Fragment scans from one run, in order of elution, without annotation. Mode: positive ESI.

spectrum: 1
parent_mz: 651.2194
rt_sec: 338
mz_array: [300.2943,323.1091,337.1041,338.1079,339.0958,351.3188,443.0595,477.2427,565.4048,637.6755]
intensity_array: [7,7,100,20,8,6,6,6,6,7]

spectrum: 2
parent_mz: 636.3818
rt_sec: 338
mz_array: [179.9778,322.2701,323.2787,337.1024,338.1075,451.2579,580.7510,602.3298,619.3441,633.3437]
intensity_array: [19,61,47,100,34,19,17,18,19,23]

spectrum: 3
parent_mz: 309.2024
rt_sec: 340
mz_array: [110.1248,142.9403,163.1422,168.1396,227.0656,266.1307,266.1826,267.1870,298.1099,309.2022]
intensity_array: [12,28,14,12,19,12,11,15,12,100]

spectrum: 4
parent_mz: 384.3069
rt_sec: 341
mz_array: [119.0848,161.0922,199.2208,305.1213,323.1102,341.1265,343.1317,345.1255,374.1559,384.3094]
intensity_array: [26,23,21,23,22,28,27,22,27,100]

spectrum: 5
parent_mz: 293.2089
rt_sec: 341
mz_array: [111.0437,129.0680,164.9087,181.0526,182.9913,190.1215,247.1283,255.2267,267.9033,293.2082]
intensity_array: [48,44,40,35,23,48,41,37,36,100]

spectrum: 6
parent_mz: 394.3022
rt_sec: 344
mz_array: [110.0728,152.1881,156.0766,158.9398,262.2492,305.1096,325.1342,333.1302,392.2468,394.3073]
intensity_array: [33,33,66,35,40,31,61,37,39,100]

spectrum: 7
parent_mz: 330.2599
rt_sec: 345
mz_array: [106.0509,154.9677,163.1551,260.8168,268.2620,286.2784,294.2672,312.3202,313.2917,315.2287]
intensity_array: [96,73,73,69,85,75,92,100,85,73]

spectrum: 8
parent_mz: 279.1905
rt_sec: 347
mz_array: [107.0864,177.1189,181.0500,206.0886,206.1257,219.2143,221.1280,262.1813,277.1745,279.1924]
intensity_array: [24,25,16,15,22,27,17,19,16,100]

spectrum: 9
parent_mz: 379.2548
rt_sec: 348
mz_array: [109.1018,168.0185,169.0468,175.0378,296.1204,311.1254,313.2458,325.1324,376.3347,379.2522]
intensity_array: [18,14,15,17,13,15,14,17,16,100]

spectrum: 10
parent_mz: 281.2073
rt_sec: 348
mz_array: [107.8767,125.1103,150.0253,188.1563,252.1441,266.1894,267.2849,279.0939,279.1873,281.2034]
intensity_array: [40,44,57,43,57,42,45,42,100,40]

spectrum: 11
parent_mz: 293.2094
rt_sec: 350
mz_array: [107.0432,181.0126,207.1472,224.0052,238.1506,273.1809,274.1815,275.1906,291.1930,293.2088]
intensity_array: [21,18,21,20,18,18,24,17,100,23]

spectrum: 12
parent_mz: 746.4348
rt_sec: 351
mz_array: [227.1997,404.9834,419.7264,430.2958,448.1600,632.0189,742.9354,744.4498,744.9199,746.4277]
intensity_array: [21,23,29,21,22,21,22,24,26,100]

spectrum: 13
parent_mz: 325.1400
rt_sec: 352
mz_array: [142.9355,143.1366,160.9484,189.0529,237.0953,239.0884,267.2883,323.2235,323.2798,325.1422]
intensity_array: [87,56,65,73,59,56,75,60,65,100]

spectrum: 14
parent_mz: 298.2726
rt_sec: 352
mz_array: [137.1360,203.1109,210.2265,236.2380,239.2423,281.2451,282.2517,282.2918,287.8397,298.2708]
intensity_array: [15,16,16,16,23,34,19,20,17,100]

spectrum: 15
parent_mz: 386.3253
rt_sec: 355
mz_array: [175.1169,178.0553,269.2798,281.1794,325.1433,327.2570,349.1304,366.2069,384.3154,386.3257]
intensity_array: [8,8,7,7,8,8,7,7,7,100]

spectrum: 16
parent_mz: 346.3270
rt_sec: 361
mz_array: [106.0523,163.0712,210.1889,229.1701,239.2330,267.1710,310.3217,329.3195,344.2756,346.3319]
intensity_array: [77,29,27,34,34,33,28,46,43,100]

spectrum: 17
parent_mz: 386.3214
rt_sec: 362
mz_array: [120.0620,161.8690,238.2309,240.2472,278.3036,278.8451,325.1401,339.2064,384.1982,386.3249]
intensity_array: [16,15,16,14,14,15,15,16,16,100]

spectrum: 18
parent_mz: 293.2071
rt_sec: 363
mz_array: [139.1479,221.1135,226.9612,230.0752,237.2251,260.3159,269.0648,278.8217,291.1865,293.2090]
intensity_array: [14,11,12,12,12,10,11,10,27,100]

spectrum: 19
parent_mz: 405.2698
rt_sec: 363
mz_array: [171.1314,247.0882,261.3091,265.2490,295.2379,359.1875,360.2104,403.1849,403.2889,405.2706]
intensity_array: [16,18,20,22,16,19,17,28,18,100]

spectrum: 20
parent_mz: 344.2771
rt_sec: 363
mz_array: [80.8772,106.0507,217.1450,240.2299,296.2921,298.3100,324.2040,325.1983,327.2033,341.2144]
intensity_array: [44,100,37,35,51,37,35,40,50,37]

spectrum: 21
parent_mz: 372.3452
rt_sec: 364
mz_array: [102.0919,110.1042,121.0325,270.2735,282.2734,308.2014,320.8192,336.3280,354.3293,369.3488]
intensity_array: [71,57,51,58,96,54,53,100,57,53]

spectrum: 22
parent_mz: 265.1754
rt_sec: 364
mz_array: [135.0882,141.0868,142.0293,187.8809,249.2327,254.8220,263.1462,263.1914,263.2431,265.1774]
intensity_array: [16,34,21,23,21,30,23,20,19,100]

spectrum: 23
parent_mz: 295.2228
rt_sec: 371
mz_array: [133.0944,151.1463,184.0943,185.1544,221.1174,222.1206,249.2135,268.2554,293.2109,295.2226]
intensity_array: [32,30,24,22,39,26,25,23,39,100]

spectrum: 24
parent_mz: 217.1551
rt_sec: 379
mz_array: [174.9432,199.0667]
intensity_array: [9,100]

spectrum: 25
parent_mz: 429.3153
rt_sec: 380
mz_array: [123.1171,163.0079,227.1979,309.2796,346.9254,367.1218,371.1598,427.2404,427.3660,429.3171]
intensity_array: [9,10,14,17,10,15,22,10,13,100]

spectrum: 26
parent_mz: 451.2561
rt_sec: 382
mz_array: [120.9842,129.0614,222.9402,222.9937,227.2049,228.1981,274.1553,374.1758,391.2008,451.2587]
intensity_array: [4,4,4,4,8,3,4,3,3,100]

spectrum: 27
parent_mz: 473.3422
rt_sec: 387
mz_array: [171.0635,199.9126,270.1037,414.2764,415.2990,419.2210,433.8413,457.4689,471.3051,473.3435]
intensity_array: [5,4,5,4,5,4,4,4,5,100]

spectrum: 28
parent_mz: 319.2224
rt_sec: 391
mz_array: [80.0059,107.0864,205.1612,209.1947,239.1469,285.2152,301.2112,302.2151,317.2061,319.2222]
intensity_array: [11,9,20,10,12,16,31,11,30,100]

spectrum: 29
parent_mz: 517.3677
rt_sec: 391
mz_array: [147.0780,169.0598,368.7019,371.1902,507.7017,514.6139,514.9610,515.3470,515.6251,517.3643]
intensity_array: [24,25,25,21,22,32,27,41,24,100]

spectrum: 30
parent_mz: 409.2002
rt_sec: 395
mz_array: [108.0773,155.0991,274.1783,286.9253,301.0315,358.2339,358.7426,406.7113,407.2697,409.2000]
intensity_array: [13,15,15,13,13,25,14,14,14,100]

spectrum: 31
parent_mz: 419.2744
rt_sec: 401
mz_array: [136.0824,155.0695,177.8987,186.1388,265.2068,285.1617,339.3163,353.1649,417.3044,419.2749]
intensity_array: [5,4,5,6,4,4,5,6,6,100]

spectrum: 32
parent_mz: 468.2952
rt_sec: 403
mz_array: [102.9241,133.0831,135.0951,265.1496,373.2102,385.1789,453.9473,458.3084,466.2778,468.2953]
intensity_array: [6,7,5,8,6,11,5,5,5,100]

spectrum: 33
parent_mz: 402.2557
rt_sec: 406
mz_array: [281.2441,282.2522,329.2544,353.1320,366.3208,385.1577,399.2994,400.2271,400.3127,402.2592]
intensity_array: [15,14,10,11,11,10,30,11,14,100]

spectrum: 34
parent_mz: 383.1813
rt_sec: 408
mz_array: [142.9392,253.1409,271.1747,319.6973,335.1133,341.2104,348.4062,380.6873,380.7440,383.1855]
intensity_array: [3,4,3,3,3,5,4,3,6,100]

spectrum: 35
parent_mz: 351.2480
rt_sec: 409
mz_array: [98.9649,119.0741,135.0556,205.1241,215.1842,217.8639,313.2989,326.1561,349.1779,351.2479]
intensity_array: [7,6,7,6,6,6,7,7,16,100]

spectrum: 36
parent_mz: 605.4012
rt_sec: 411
mz_array: [123.0484,236.2194,275.1940,420.9872,542.8842,550.3013,576.6715,586.3471,587.9772,603.3301]
intensity_array: [69,67,61,63,63,69,93,70,70,100]

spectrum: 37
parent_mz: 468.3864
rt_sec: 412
mz_array: [163.0026,177.1163,255.2922,363.3103,451.3652,452.3641,465.3009,466.2899,466.7746,468.3916]
intensity_array: [24,35,24,30,100,64,23,29,24,62]

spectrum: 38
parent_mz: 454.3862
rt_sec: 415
mz_array: [107.0883,209.1050,247.1281,317.2340,385.1767,395.3243,451.6971,451.9424,452.2705,454.3898]
intensity_array: [9,10,10,9,18,13,9,11,11,100]

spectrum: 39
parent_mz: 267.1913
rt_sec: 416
mz_array: [95.0831,138.8306,139.1122,163.1165,191.1791,203.1784,209.1824,265.1429,265.2609,267.1931]
intensity_array: [29,28,28,32,35,29,51,47,37,100]

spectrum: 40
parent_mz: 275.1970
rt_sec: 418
mz_array: [83.9977,107.0823,135.0787,154.0968,177.1275,195.1318,215.1228,255.0600,269.0677,273.1443]
intensity_array: [67,63,65,67,94,100,83,72,74,83]

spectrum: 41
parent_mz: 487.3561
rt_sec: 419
mz_array: [211.2034,321.6859,349.8303,378.7557,386.6635,427.2269,428.2234,453.2858,484.2909,487.3600]
intensity_array: [5,6,7,5,6,8,8,5,7,100]

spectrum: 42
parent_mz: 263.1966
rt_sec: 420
mz_array: [93.0662,151.8544,181.1655,188.7877,223.2078,240.1392,261.1207,261.1886,261.2576,261.3026]
intensity_array: [57,25,57,23,41,72,100,51,66,21]

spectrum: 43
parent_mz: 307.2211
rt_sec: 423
mz_array: [113.1362,137.0940,153.0067,214.8981,261.1222,263.1975,264.1981,305.1234,305.1650,307.2213]
intensity_array: [9,10,9,9,10,9,10,10,16,100]

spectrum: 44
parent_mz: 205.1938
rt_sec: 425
mz_array: [107.0814,121.1025,123.1126,149.1345,149.9401,193.8585,205.1907]
intensity_array: [38,31,35,34,36,15,100]

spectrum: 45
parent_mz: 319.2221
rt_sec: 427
mz_array: [106.8560,129.0004,213.9920,247.2039,247.7988,254.8665,307.8660,314.6639,317.2052,319.2245]
intensity_array: [4,4,6,6,5,5,5,4,18,100]

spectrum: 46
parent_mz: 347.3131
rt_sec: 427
mz_array: [109.0209,136.1218,151.0998,177.1271,197.2177,298.1484,304.2171,331.2667,345.1003,345.2408]
intensity_array: [35,48,64,38,41,34,43,34,34,100]

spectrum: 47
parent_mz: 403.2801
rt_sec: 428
mz_array: [86.1197,209.1171,209.2006,326.2858,333.1813,400.3106,401.2947,401.3060,401.3201,403.2815]
intensity_array: [8,11,9,8,8,12,8,9,18,100]

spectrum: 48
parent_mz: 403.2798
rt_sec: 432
mz_array: [107.0824,248.1905,267.2168,271.2368,275.2076,369.2756,373.7947,401.2675,401.3087,403.2811]
intensity_array: [6,8,6,8,7,9,8,6,10,100]

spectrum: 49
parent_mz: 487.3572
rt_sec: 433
mz_array: [161.0999,273.1729,347.7709,391.3393,391.3779,450.2104,475.0716,485.1063,485.2831,487.3585]
intensity_array: [7,5,5,9,5,5,5,16,6,100]

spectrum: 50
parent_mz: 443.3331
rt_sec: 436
mz_array: [127.1197,209.9439,244.8406,311.1924,340.2883,373.2601,374.2990,377.2706,378.2768,443.3351]
intensity_array: [24,17,24,17,22,18,19,100,18,97]

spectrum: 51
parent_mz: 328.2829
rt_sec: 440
mz_array: [111.1131,157.1534,227.2191,239.2339,269.2018,291.2759,310.2802,313.2766,315.3874,328.2850]
intensity_array: [18,17,20,33,20,22,20,31,23,100]

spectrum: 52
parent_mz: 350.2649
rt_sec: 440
mz_array: [133.1336,185.0138,214.9450,265.8229,271.1320,314.2721,335.2734,347.2717,348.2579,350.2668]
intensity_array: [10,8,9,9,9,10,11,10,19,100]

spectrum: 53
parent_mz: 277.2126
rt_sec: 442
mz_array: [119.0849,131.1043,147.1142,163.1449,194.0717,195.0684,217.1125,246.0752,255.1140,277.2130]
intensity_array: [7,6,15,15,14,16,15,10,11,100]

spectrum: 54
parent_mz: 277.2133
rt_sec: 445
mz_array: [93.0681,107.0831,121.1013,131.0839,144.8634,149.0957,177.1243,219.2145,254.0599,277.2142]
intensity_array: [11,19,11,11,11,10,15,16,10,100]

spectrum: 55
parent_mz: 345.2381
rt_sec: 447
mz_array: [96.0348,195.8586,199.1423,207.8696,216.9776,237.2270,287.1849,299.2077,343.2193,345.2391]
intensity_array: [3,5,3,4,4,3,3,3,4,100]

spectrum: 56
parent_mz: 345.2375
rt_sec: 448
mz_array: [131.9921,149.1318,227.2036,263.2392,281.0588,291.1069,327.1664,327.2816,343.2123,345.2400]
intensity_array: [6,5,5,6,5,4,5,5,4,100]

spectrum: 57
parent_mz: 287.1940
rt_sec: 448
mz_array: [143.9137,159.9825,167.1063,188.2052,226.2177,244.2404,245.2514,255.1201,262.2423,287.1943]
intensity_array: [25,24,34,39,34,37,25,37,26,100]

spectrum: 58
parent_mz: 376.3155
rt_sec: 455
mz_array: [90.9890,193.8338,202.0236,257.9070,267.0903,311.1964,332.2741,356.0864,357.3043,376.3198]
intensity_array: [5,6,5,5,5,7,5,8,6,100]

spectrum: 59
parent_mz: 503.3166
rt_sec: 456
mz_array: [272.1488,283.2557,334.1592,364.0241,367.2785,467.2738,500.7881,501.3740,501.7968,503.3192]
intensity_array: [17,26,18,22,16,15,18,100,14,56]

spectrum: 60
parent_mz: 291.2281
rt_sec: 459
mz_array: [154.9530,226.9462,252.9256,255.1462,289.1584,291.2245]
intensity_array: [3,10,24,18,19,100]

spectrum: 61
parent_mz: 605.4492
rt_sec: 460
mz_array: [301.1933,323.1833,325.2094,326.2165,327.2286,430.3086,603.3151,603.4136,603.5203,603.6352]
intensity_array: [6,6,100,15,7,6,8,15,7,7]

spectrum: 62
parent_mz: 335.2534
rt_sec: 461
mz_array: [240.8705,243.0438,281.2661,296.2473,307.7470,320.3129,333.1665,333.1919,333.2818,335.2546]
intensity_array: [5,8,8,7,7,5,8,8,7,100]

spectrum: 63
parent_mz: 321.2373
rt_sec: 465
mz_array: [126.0180,135.0833,176.1507,193.1190,261.1833,278.2167,279.2767,280.1622,319.2307,321.2388]
intensity_array: [13,12,12,20,12,11,15,16,14,100]

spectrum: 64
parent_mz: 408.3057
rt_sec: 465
mz_array: [192.1337,221.1756,222.1775,236.1579,248.1715,250.1781,251.1872,266.1765,405.2953,406.2876]
intensity_array: [20,65,37,34,26,100,30,54,20,20]

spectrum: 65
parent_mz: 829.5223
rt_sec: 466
mz_array: [250.1880,449.2681,691.4854,695.1017,759.4735,794.4832,795.5157,806.1606,826.5009,829.5269]
intensity_array: [17,13,25,13,15,13,13,15,14,100]

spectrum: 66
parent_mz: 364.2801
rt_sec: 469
mz_array: [128.9281,226.9552,268.1808,305.1968,307.2551,322.2262,362.2245,362.2352,362.2795,364.2804]
intensity_array: [7,6,7,8,6,9,6,8,8,100]

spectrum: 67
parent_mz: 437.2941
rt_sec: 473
mz_array: [226.1670,226.8349,325.2083,350.1873,350.7239,369.2010,371.2475,379.2396,382.2104,437.2969]
intensity_array: [5,5,6,5,7,6,5,4,5,100]

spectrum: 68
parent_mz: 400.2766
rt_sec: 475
mz_array: [146.1503,178.9860,255.0570,260.7270,302.2103,352.3736,359.2400,382.4015,397.2746,400.2773]
intensity_array: [8,11,14,16,12,8,10,11,9,100]

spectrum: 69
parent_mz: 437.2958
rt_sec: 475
mz_array: [169.0935,193.0142,196.0733,211.1308,249.1540,317.2073,378.3181,435.3037,435.4890,437.2954]
intensity_array: [11,16,12,19,11,16,12,18,13,100]

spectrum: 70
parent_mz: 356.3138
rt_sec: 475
mz_array: [90.0536,95.0856,292.9481,313.2969,323.0015,331.2890,333.3050,338.3093,354.3198,356.3125]
intensity_array: [13,23,21,14,13,22,14,16,15,100]

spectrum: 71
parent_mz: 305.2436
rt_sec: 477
mz_array: [128.9622,155.0277,174.8357,192.0839,227.0786,265.2453,278.0948,289.2706,303.1529,305.2424]
intensity_array: [10,8,8,2,5,8,4,9,9,100]

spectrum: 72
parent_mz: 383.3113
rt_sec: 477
mz_array: [144.9955,153.0170,185.0087,315.9509,339.1776,343.1749,365.3438,381.1852,381.2984,383.3142]
intensity_array: [4,3,4,3,3,3,4,3,12,100]

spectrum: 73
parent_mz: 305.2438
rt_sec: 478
mz_array: [154.9850,247.7294,261.2217,262.2263,284.3551,287.8698,292.9403,303.2261,305.2436]
intensity_array: [26,17,23,20,18,15,32,27,100]

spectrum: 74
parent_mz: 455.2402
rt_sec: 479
mz_array: [381.2848,406.4785,409.2238,413.2518,414.3004,416.7915,440.2110,452.3037,452.8018,455.2412]
intensity_array: [11,14,11,12,11,13,11,34,49,100]

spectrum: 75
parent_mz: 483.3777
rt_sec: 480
mz_array: [373.2290,386.1115,397.2982,417.2104,468.3712,480.3479,481.2557,481.2912,481.3612,483.3779]
intensity_array: [29,15,14,14,13,14,21,14,50,100]

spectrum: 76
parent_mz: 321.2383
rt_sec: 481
mz_array: [129.0932,157.1210,177.1721,199.1651,247.2398,262.2011,265.2555,316.8603,319.2135,321.2389]
intensity_array: [9,13,10,9,16,9,10,9,9,100]

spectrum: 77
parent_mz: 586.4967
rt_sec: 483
mz_array: [95.0562,151.1439,226.9490,315.2274,316.2307,326.2739,451.2084,550.5029,565.5361,568.4932]
intensity_array: [9,9,10,100,27,11,11,10,18,50]

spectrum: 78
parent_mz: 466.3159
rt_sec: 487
mz_array: [173.1496,312.0241,327.0802,327.7500,353.2403,354.2511,389.2698,397.3078,464.8026,466.3173]
intensity_array: [3,3,3,3,5,2,3,4,3,100]

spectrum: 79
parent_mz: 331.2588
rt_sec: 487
mz_array: [212.9331,251.0043,289.1510,295.3091,296.2299,296.2607,314.3774,316.6825,329.3120,331.2582]
intensity_array: [28,28,31,30,17,7,7,20,25,100]

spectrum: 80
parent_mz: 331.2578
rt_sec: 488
mz_array: [215.1140,226.8859,247.2389,263.1296,291.0291,310.7603,315.2286,329.1641,329.2385,331.2603]
intensity_array: [21,18,20,14,12,7,9,21,22,100]

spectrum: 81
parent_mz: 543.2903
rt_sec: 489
mz_array: [142.9377,275.7655,336.9222,427.9128,498.3053,509.8247,515.3311,539.8352,541.4570,543.2955]
intensity_array: [10,10,13,12,11,12,13,12,9,100]

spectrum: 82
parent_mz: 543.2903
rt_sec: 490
mz_array: [142.9397,220.0315,301.2285,332.2627,522.4904,534.8735,540.3420,540.3882,540.8460,543.2913]
intensity_array: [21,7,8,8,16,9,15,10,9,100]

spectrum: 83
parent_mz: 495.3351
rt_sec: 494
mz_array: [158.9621,226.9477,243.1737,362.9197,381.2849,430.9149,492.6632,492.9875,493.4916,495.3349]
intensity_array: [11,6,7,6,8,5,7,7,6,100]

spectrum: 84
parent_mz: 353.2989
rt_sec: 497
mz_array: [129.0681,296.2850,313.2965,313.3305,331.3022,332.2081,349.2831,350.8396,351.2647,353.3003]
intensity_array: [20,18,26,15,83,13,16,16,14,100]

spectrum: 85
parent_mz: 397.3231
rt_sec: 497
mz_array: [222.7648,237.2087,269.1788,297.2244,328.9982,329.2399,330.2325,379.3174,395.2341,397.3276]
intensity_array: [15,21,17,20,17,19,15,18,18,100]

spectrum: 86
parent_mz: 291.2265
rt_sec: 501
mz_array: [82.0214,211.1367,225.2195,226.9511,268.9082,289.1439]
intensity_array: [93,100,95,79,62,88]

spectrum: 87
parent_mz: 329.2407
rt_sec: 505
mz_array: [140.0084,163.0763,170.2004,263.1209,264.2577,268.2735,285.2691,286.2802,287.2861,329.2419]
intensity_array: [4,5,4,5,5,5,8,12,4,100]

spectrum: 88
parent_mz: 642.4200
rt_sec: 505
mz_array: [95.0853,237.1504,330.2340,375.2350,503.2315,521.3625,554.6335,639.4009,640.4480,642.4214]
intensity_array: [8,9,8,8,9,8,10,9,17,100]

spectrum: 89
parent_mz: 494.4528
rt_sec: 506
mz_array: [77.0780,167.9902,200.1998,227.2099,251.1410,266.2707,281.2494,491.3945,492.3744,494.4564]
intensity_array: [64,55,70,76,61,55,68,61,59,100]

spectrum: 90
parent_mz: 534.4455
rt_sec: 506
mz_array: [252.8811,277.1689,319.1918,465.2104,466.2263,467.2262,531.3303,532.3427,532.3798,534.4481]
intensity_array: [22,28,26,29,24,28,31,54,28,100]

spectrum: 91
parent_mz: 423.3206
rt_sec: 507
mz_array: [174.8431,226.9581,304.0121,341.2046,356.0407,385.2011,405.8935,421.3087,421.3512,423.3257]
intensity_array: [16,19,15,22,16,17,19,22,26,100]

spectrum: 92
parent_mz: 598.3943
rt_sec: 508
mz_array: [263.1915,298.1726,415.8868,461.2771,465.2058,587.4284,595.3657,595.9183,596.4179,598.3935]
intensity_array: [7,8,8,8,11,9,8,8,9,100]

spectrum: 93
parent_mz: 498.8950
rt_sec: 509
mz_array: [226.9509,294.9403,338.2577,362.9305,422.3613,439.3188,459.4001,495.3517,495.8303,497.3815]
intensity_array: [100,19,19,58,62,17,19,17,28,25]

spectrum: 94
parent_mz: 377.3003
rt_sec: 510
mz_array: [159.0002,201.8086,226.9494,247.7990,252.2205,311.1506,317.2432,334.2069,334.2869,375.1740]
intensity_array: [83,77,85,75,65,98,88,100,77,75]

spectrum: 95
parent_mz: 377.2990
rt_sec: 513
mz_array: [228.0569,306.8785,322.8043,339.1623,353.2748,356.3189,374.4378,375.3021,375.3357,377.2997]
intensity_array: [15,11,9,7,4,7,5,13,12,100]

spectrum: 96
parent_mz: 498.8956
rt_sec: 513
mz_array: [158.9658,209.8085,226.9503,235.1138,270.1923,273.1809,295.9428,362.9238,496.3399,497.3648]
intensity_array: [15,16,100,14,14,18,15,19,28,18]

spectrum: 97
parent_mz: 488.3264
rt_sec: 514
mz_array: [158.9700,216.9226,307.0982,330.1982,351.1980,352.8933,355.2603,430.9242,485.2903,488.3307]
intensity_array: [9,9,10,15,11,21,11,10,9,100]

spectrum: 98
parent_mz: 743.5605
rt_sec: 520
mz_array: [244.8380,252.8975,310.3368,404.3399,567.9031,678.4302,699.0668,702.8766,734.5258,743.5583]
intensity_array: [18,15,16,20,16,19,15,15,26,100]

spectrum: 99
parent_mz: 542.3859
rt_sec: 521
mz_array: [166.1282,173.1496,185.1320,214.1558,231.1958,243.1752,405.3373,429.2716,517.3137,539.3398]
intensity_array: [24,23,49,100,27,52,27,37,28,28]

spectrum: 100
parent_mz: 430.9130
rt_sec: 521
mz_array: [90.0744,209.9992,226.8087,226.9507,228.9479,229.0714,313.0074,362.9168,385.3188,428.3158]
intensity_array: [11,14,10,100,11,11,11,11,12,11]

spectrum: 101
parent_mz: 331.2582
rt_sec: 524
mz_array: [112.9013,263.1200,321.8141,329.1750,331.2571]
intensity_array: [25,22,28,37,100]

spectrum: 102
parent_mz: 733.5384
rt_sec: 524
mz_array: [90.9793,226.9473,242.9320,286.8578,402.8554,657.3710,686.7481,731.5118,731.6430,733.5464]
intensity_array: [16,30,20,16,16,16,35,15,16,100]

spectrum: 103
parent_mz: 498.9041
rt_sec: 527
mz_array: [158.9626,196.9524,226.9506,249.1166,294.9378,362.9281,399.2630,430.9174,495.9677,497.3556]
intensity_array: [15,19,100,18,20,55,18,37,15,23]

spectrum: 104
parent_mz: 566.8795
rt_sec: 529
mz_array: [90.9776,158.9100,158.9652,226.9506,252.2838,294.9373,362.9195,430.9135,551.5201,564.3834]
intensity_array: [29,22,27,100,22,67,90,79,23,23]

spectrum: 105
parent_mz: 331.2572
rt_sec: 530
mz_array: [139.9898,150.0939,249.1418,263.1271,328.2881,329.1722,329.2300,331.2567]
intensity_array: [27,20,31,20,4,16,19,100]

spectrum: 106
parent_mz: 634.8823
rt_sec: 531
mz_array: [158.9665,205.0705,226.9480,362.9294,430.9114,498.9075,590.0419,608.7574,615.3999,632.4385]
intensity_array: [100,29,46,73,96,31,28,29,29,40]

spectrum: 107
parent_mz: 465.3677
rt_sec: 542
mz_array: [129.9948,146.9648,224.8971,226.9433,379.2946,380.3380,421.0860,428.2224,432.0447,465.3720]
intensity_array: [6,6,6,6,6,9,8,7,8,100]

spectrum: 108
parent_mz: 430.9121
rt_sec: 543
mz_array: [91.0288,158.9643,226.9487,228.9897,250.1763,362.9253,386.3272,427.3085,428.3171,429.3198]
intensity_array: [14,21,100,9,13,17,10,8,9,11]

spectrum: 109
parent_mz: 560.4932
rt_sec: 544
mz_array: [119.0876,242.7873,359.2112,398.8764,410.2815,422.9026,526.3163,557.4142,558.4420,560.4984]
intensity_array: [51,43,52,44,45,43,57,47,43,100]

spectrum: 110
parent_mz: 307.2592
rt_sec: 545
mz_array: [160.1317,175.1252,286.0973,291.2508,299.1429,305.1243,305.1677]
intensity_array: [15,35,45,31,33,45,100]

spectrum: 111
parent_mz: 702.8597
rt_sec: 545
mz_array: [142.9394,158.9622,226.9482,294.9409,362.9319,430.9144,431.9212,498.9035,566.8857,566.9186]
intensity_array: [34,52,96,34,64,100,95,50,77,49]

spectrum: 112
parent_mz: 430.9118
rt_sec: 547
mz_array: [158.9626,212.2485,223.0234,226.9528,294.9333,331.1715,331.2440,355.9393,363.9328,428.2302]
intensity_array: [10,11,11,100,22,13,9,12,9,9]

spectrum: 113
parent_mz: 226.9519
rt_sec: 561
mz_array: [90.9791,92.9814,111.0813,143.9565,146.1041,158.9609,209.1049,211.1273,225.1351]
intensity_array: [34,31,25,23,15,100,26,24,26]

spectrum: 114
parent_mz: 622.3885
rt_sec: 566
mz_array: [164.9181,210.1233,340.3527,488.8713,579.0229,581.3960,619.2969,619.4568,620.5077,622.3909]
intensity_array: [48,42,76,42,40,51,43,40,40,100]

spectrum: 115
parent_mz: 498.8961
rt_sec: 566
mz_array: [158.9623,226.9525,227.9450,238.1516,362.9263,388.8476,409.1412,430.9150,479.4708,496.3146]
intensity_array: [10,100,8,7,29,7,7,13,8,7]

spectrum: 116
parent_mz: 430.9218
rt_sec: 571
mz_array: [129.0591,158.9626,226.8261,226.9517,291.2365,362.9213,394.7437,428.3085,429.1904,429.3297]
intensity_array: [10,16,11,100,10,8,9,9,12,27]

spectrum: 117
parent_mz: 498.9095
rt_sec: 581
mz_array: [158.9652,165.0677,226.9506,227.9494,261.9178,362.9251,365.1342,365.3358,430.9038,496.8104]
intensity_array: [11,11,100,12,13,53,10,10,19,11]

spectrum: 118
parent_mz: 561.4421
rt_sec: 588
mz_array: [281.2867,282.2779,294.9373,371.1602,516.3269,559.1341,559.3771,559.4101,559.5154,561.4493]
intensity_array: [24,39,22,21,23,21,33,42,25,100]

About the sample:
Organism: Homo sapiens
Acquired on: maXis
Preparation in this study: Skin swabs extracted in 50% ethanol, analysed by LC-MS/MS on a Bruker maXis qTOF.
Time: day 2
Material: facial skin swab
Dataset: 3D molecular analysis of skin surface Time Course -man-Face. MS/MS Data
